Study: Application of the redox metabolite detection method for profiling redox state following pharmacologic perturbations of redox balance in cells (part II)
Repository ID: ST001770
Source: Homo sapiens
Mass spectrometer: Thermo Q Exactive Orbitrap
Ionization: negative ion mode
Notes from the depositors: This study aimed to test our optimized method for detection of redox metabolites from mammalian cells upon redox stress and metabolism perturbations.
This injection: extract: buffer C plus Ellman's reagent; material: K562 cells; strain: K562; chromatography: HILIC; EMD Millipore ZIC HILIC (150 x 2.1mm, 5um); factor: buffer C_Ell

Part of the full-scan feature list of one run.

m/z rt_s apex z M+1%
76.970 172 2.0e5 - -
235.171 172 1.6e5 1 22
310.003 172 9.2e4 - -
137.036 172 9.2e4 - -
100.040 172 8.7e4 - -
182.010 172 8.7e4 - -
228.932 172 6.7e4 - -
370.973 172 6.7e4 - -
172.143 172 5.7e4 - -
169.124 172 5.6e4 - -
348.978 174 6.0e4 - -
188.986 175 2.1e5 - -
167.989 175 1.6e5 - -
262.975 175 1.4e5 - -
135.002 175 9.6e4 - -
241.145 175 6.5e4 - -
196.025 175 6.3e4 - -
470.949 175 6.2e4 - -
223.986 177 8.7e5 1 9
397.948 177 4.3e5 1 26
170.995 177 3.9e5 - -
134.061 177 2.8e5 - -
149.000 177 1.8e5 - -
407.002 177 1.5e5 1 18
133.087 177 1.2e5 - -
122.025 177 6.5e4 - -
236.125 177 5.9e4 - -
146.025 177 5.8e4 - -
241.083 177 5.8e4 - -
121.041 179 7.1e5 - -
125.036 179 4.7e5 - -
190.055 179 2.4e5 - -
423.124 179 1.1e5 1 19
84.009 179 1.0e5 - -
157.051 179 8.1e4 - -
113.036 179 8.0e4 - -
465.073 180 2.8e5 1 20
468.954 181 5.9e5 1 18
442.933 181 2.5e5 1 13
122.968 181 1.3e5 - -
275.104 181 9.1e4 - -
144.046 181 8.1e4 - -
255.051 181 7.4e4 - -
139.023 181 6.4e4 - -
424.023 181 6.0e4 - -
904.559 181 5.9e4 - -
188.036 183 1.6e5 - -
122.033 183 1.3e5 - -
165.993 183 1.3e5 - -
165.078 183 9.9e4 - -
244.946 183 8.1e4 - -
805.584 183 7.9e4 - -
379.144 183 7.5e4 - -
245.093 183 7.3e4 - -
868.577 183 6.5e4 - -
75.009 183 6.5e4 - -
324.949 183 6.4e4 - -
366.971 185 7.5e5 - -
328.152 185 2.5e5 1 18
415.008 185 2.0e5 - -
148.988 185 1.7e5 - -
365.082 185 1.4e5 1 24
284.957 185 1.3e5 - -
123.902 185 1.2e5 - -
188.939 185 1.2e5 - -
143.916 185 1.0e5 - -
107.934 185 1.0e5 - -
218.985 185 9.7e4 - -
149.991 185 9.3e4 - -
116.960 185 8.6e4 - -
90.971 185 8.0e4 - -
322.981 185 7.7e4 - -
368.966 185 7.6e4 - -
222.971 185 6.2e4 - -
482.052 185 5.9e4 - -
533.974 185 5.7e4 - -
126.968 187 4.6e5 - -
122.007 187 2.1e5 - -
111.009 187 2.0e5 - -
105.936 187 1.7e5 - -
415.024 187 1.4e5 - -
130.931 187 1.3e5 - -
306.965 187 1.1e5 - -
224.986 187 7.9e4 - -
161.046 187 7.9e4 - -
249.150 187 6.8e4 - -
322.878 187 6.4e4 - -
161.009 187 6.3e4 - -
564.138 187 5.7e4 - -
117.056 190 5.2e5 - -
198.990 190 1.9e5 - -
133.995 190 1.8e5 - -
169.087 190 6.5e4 - -
320.881 190 6.3e4 - -
159.066 190 5.5e4 - -
176.021 192 8.1e5 2 19
322.908 192 6.8e5 - -
194.011 192 5.7e5 - -
224.978 192 4.5e5 - -
179.001 192 2.8e5 - -
189.068 192 2.5e5 - -
462.900 192 1.9e5 - -
686.208 192 1.6e5 - -
490.882 192 1.5e5 1 25
96.999 192 1.4e5 - -
199.983 192 1.3e5 - -
729.091 192 1.2e5 - -
220.019 192 1.1e5 - -
449.971 192 9.4e4 - -
533.992 192 8.5e4 - -
224.986 192 8.3e4 - -
223.980 192 7.8e4 - -
154.015 192 7.6e4 - -
319.598 192 7.5e4 - -
391.005 192 7.1e4 - -
327.181 192 6.5e4 - -
521.992 192 6.5e4 - -
151.000 192 6.1e4 - -
458.936 192 6.1e4 - -
253.145 192 5.8e4 - -
310.997 192 5.6e4 - -
375.032 193 5.8e5 1 25
396.999 194 7.9e5 1 17
136.994 194 4.5e5 - -
378.989 194 3.8e5 1 20
195.004 194 3.4e5 - -
216.933 194 3.0e5 - -
127.030 194 2.9e5 - -
178.984 194 2.5e5 - -
353.027 194 1.5e5 - -
599.022 194 1.3e5 1 25
219.969 194 1.3e5 - -
134.895 194 9.9e4 - -
482.887 194 6.3e4 - -
404.166 194 6.2e4 - -
685.205 195 3.7e5 - -
288.109 195 1.9e5 1 7
176.039 196 5.2e5 - -
290.979 196 3.2e5 - -
179.056 196 2.8e5 - -
144.067 196 2.1e5 - -
80.965 196 2.0e5 - -
458.875 196 1.2e5 - -
414.920 196 1.0e5 - -
287.998 196 9.2e4 - -
130.015 196 8.1e4 - -
350.976 196 7.6e4 - -
639.198 196 7.4e4 - -
181.051 196 7.0e4 - -
364.113 196 6.2e4 - -
460.330 196 6.0e4 - -
509.147 196 5.8e4 - -
257.031 196 5.6e4 - -
370.930 196 5.6e4 - -
152.971 198 8.8e5 1 9
151.964 198 6.1e5 - -
461.908 198 5.3e5 - -
342.097 198 5.2e5 - -
392.987 198 4.2e5 1 22
168.966 198 3.1e5 - -
480.891 198 2.6e5 1 20
185.112 198 1.5e5 - -
147.030 198 1.3e5 - -
130.087 198 1.3e5 - -
99.009 198 1.0e5 - -
373.085 198 9.2e4 - -
249.150 198 9.2e4 - -
434.070 198 8.6e4 - -
558.836 198 8.3e4 - -
182.010 198 7.5e4 - -
301.996 198 7.2e4 - -
230.994 198 6.9e4 - -
248.973 198 6.4e4 - -
96.977 198 6.4e4 - -
303.108 198 6.1e4 - -
81.046 200 7.1e5 - -
167.989 200 5.3e5 - -
122.003 200 4.8e5 - -
211.061 200 2.2e5 - -
363.109 200 2.2e5 - -
229.130 200 2.0e5 - -
267.091 200 2.0e5 1 23
267.124 200 1.5e5 - -
575.093 200 1.3e5 - -
242.013 200 1.1e5 - -
493.997 200 9.3e4 - -
292.192 200 7.5e4 - -
236.125 200 6.4e4 - -
365.999 200 6.1e4 - -
246.989 200 5.8e4 - -
267.233 200 5.4e4 - -
351.103 203 6.5e5 - -
123.009 203 4.0e5 - -
204.981 203 2.1e5 - -
270.008 203 1.7e5 - -
168.013 203 1.4e5 - -
321.985 203 1.2e5 - -
87.009 203 1.2e5 - -
323.909 203 1.1e5 - -
320.101 203 5.7e4 - -
307.989 203 5.5e4 - -
284.268 204 1.4e5 - -
150.986 205 7.6e5 - -
260.923 205 6.2e5 - -
117.019 205 2.9e5 - -
167.994 205 2.7e5 - -
232.119 205 1.2e5 - -
123.999 205 1.1e5 - -
97.983 205 9.6e4 - -
687.209 205 9.0e4 - -
273.125 205 7.1e4 - -
230.138 205 7.0e4 - -
327.181 205 6.0e4 - -
343.096 205 5.9e4 - -
672.911 206 7.9e4 - -
124.992 207 9.8e5 - -
398.953 207 7.5e5 1 19
87.045 207 7.1e5 - -
89.024 207 4.0e5 - -
155.962 207 3.1e5 - -
367.981 207 2.6e5 - -
145.051 207 2.3e5 - -
135.030 207 2.2e5 - -
449.922 207 2.1e5 - -
169.014 207 2.1e5 - -
464.893 207 1.3e5 - -
375.940 207 8.5e4 - -
335.017 207 7.2e4 - -
354.962 207 6.9e4 - -
307.961 208 2.0e5 - -
239.060 208 1.1e5 - -
450.915 208 6.2e4 - -
552.936 209 2.3e5 - -
168.082 209 1.8e5 - -
352.106 209 1.7e5 - -
309.958 209 1.3e5 - -
223.028 209 9.0e4 - -
255.089 211 4.4e5 - -
185.969 211 3.8e5 - -
322.981 211 3.1e5 - -
269.249 211 1.2e5 - -
308.116 213 4.2e5 - -
200.966 213 2.4e5 - -
111.986 213 2.2e5 - -
294.969 213 1.6e5 - -
268.046 215 7.9e5 - -
184.969 215 7.8e5 - -
302.967 215 6.9e5 - -
150.056 215 6.2e5 - -
152.982 215 5.9e5 - -
229.135 215 3.6e5 - -
404.930 215 3.5e5 - -
309.108 215 3.2e5 - -
135.971 215 2.6e5 - -
231.955 215 2.5e5 - -
326.188 215 2.4e5 - -
124.987 217 8.2e5 - -
113.960 217 6.9e5 - -
855.891 217 6.9e5 - -
83.991 217 4.7e5 - -
140.971 217 4.0e5 - -
426.994 217 2.7e5 - -
342.599 217 2.4e5 - -
184.953 220 8.8e5 - -
139.964 220 8.4e5 - -
856.886 220 8.1e5 - -
177.023 220 7.5e5 - -
152.995 220 5.3e5 - -
167.959 220 5.0e5 - -
153.986 220 4.4e5 - -
126.990 220 4.3e5 - -
527.865 220 3.7e5 - -
898.850 220 3.6e5 - -
166.051 220 3.2e5 - -
80.980 220 3.2e5 - -
427.970 220 2.6e5 - -
638.028 220 2.1e5 - -
528.859 220 2.0e5 - -
264.160 220 1.2e5 - -
426.696 221 1.3e5 - -
448.919 222 9.1e5 - -
155.976 222 8.9e5 - -
106.736 222 5.4e5 - -
95.014 222 4.9e5 - -
155.988 222 3.6e5 - -
179.056 222 3.1e5 - -
225.041 222 2.7e5 - -
426.709 222 2.1e5 - -
154.996 222 1.9e5 - -
258.977 222 1.6e5 - -
184.970 224 9.9e5 - -
155.963 224 9.7e5 - -
152.996 224 8.3e5 - -
152.984 224 7.3e5 - -
153.007 224 5.7e5 - -
366.971 224 4.6e5 - -
241.217 224 3.6e5 - -
157.962 224 2.7e5 - -
308.960 224 2.5e5 - -
592.753 224 1.8e5 - -
153.989 226 9.5e5 - -
138.968 226 9.1e5 - -
426.977 226 8.6e5 - -
152.983 226 8.0e5 - -
108.995 226 6.3e5 - -
384.943 226 5.6e5 - -
383.951 226 5.5e5 - -
335.947 226 5.0e5 - -
125.998 226 4.6e5 - -
127.968 226 3.7e5 - -
231.955 226 1.9e5 - -
73.030 228 6.4e5 - -
293.953 228 3.3e5 - -
813.928 230 8.0e5 - -
108.975 230 5.5e5 - -
291.950 232 6.4e5 - -
333.092 232 6.2e5 - -
109.983 234 8.7e5 - -
395.023 234 8.7e5 - -
430.940 234 5.6e5 - -
306.967 237 9.7e5 - -
350.965 237 7.6e5 - -
259.963 239 1.0e6 - -
259.966 261 5.9e5 - -
399.960 285 8.6e5 - -
244.008 287 7.4e5 - -
307.004 290 9.4e5 - -
382.965 290 9.1e5 - -
342.097 290 7.6e5 - -
395.054 290 7.5e5 - -
278.984 290 4.9e5 - -
395.179 292 7.2e5 - -
372.957 292 3.9e5 - -
394.757 294 8.7e5 - -
144.067 294 7.0e5 - -
311.169 294 6.5e5 - -
178.992 294 5.9e5 - -
227.202 294 3.9e5 - -
148.994 296 5.8e5 - -
258.095 296 5.7e5 - -
124.987 296 4.4e5 - -
305.979 296 3.6e5 - -
625.952 296 3.0e5 - -
494.891 297 9.8e5 - -
322.989 302 3.6e5 - -
594.980 302 2.8e5 - -
394.885 302 2.4e5 - -
196.041 304 7.4e5 - -
158.998 304 5.4e5 - -
73.030 304 4.2e5 - -
820.576 304 4.1e5 - -
228.996 304 2.5e5 - -
234.970 304 2.5e5 - -
297.048 304 2.1e5 - -
395.174 304 2.1e5 - -
187.022 307 5.6e5 - -
394.923 307 5.2e5 - -
228.001 307 4.6e5 - -
198.002 307 3.8e5 - -
182.007 307 3.8e5 - -
122.001 307 3.3e5 - -
272.999 307 2.0e5 - -
286.920 307 1.9e5 - -
399.960 307 1.6e5 - -
103.040 309 7.5e5 - -
274.006 309 6.5e5 - -
316.040 309 4.1e5 - -
283.264 309 4.1e5 - -
230.019 309 4.0e5 - -
247.011 309 4.0e5 - -
274.998 309 3.6e5 - -
395.015 309 3.5e5 - -
262.983 309 3.2e5 - -
220.179 309 3.0e5 - -
177.979 309 2.8e5 - -
248.003 309 1.7e5 - -
257.870 309 1.7e5 - -
84.333 311 5.5e5 - -
84.331 311 4.2e5 - -
154.981 311 3.7e5 - -
91.040 311 3.6e5 - -
834.905 311 3.4e5 - -
395.056 311 2.2e5 - -
80.779 311 1.9e5 - -
220.007 311 1.6e5 - -
253.218 311 1.4e5 - -
255.233 312 8.1e5 - -
281.249 313 9.9e5 - -
171.103 313 3.9e5 - -
228.022 313 2.8e5 - -
274.994 313 2.1e5 - -
84.443 313 1.7e5 - -
626.954 313 1.3e5 - -
279.233 313 1.2e5 - -
278.013 314 4.3e5 - -
180.993 315 4.8e5 - -
363.017 315 4.1e5 - -
275.029 315 4.0e5 - -
123.009 315 3.3e5 - -
205.160 315 2.7e5 - -
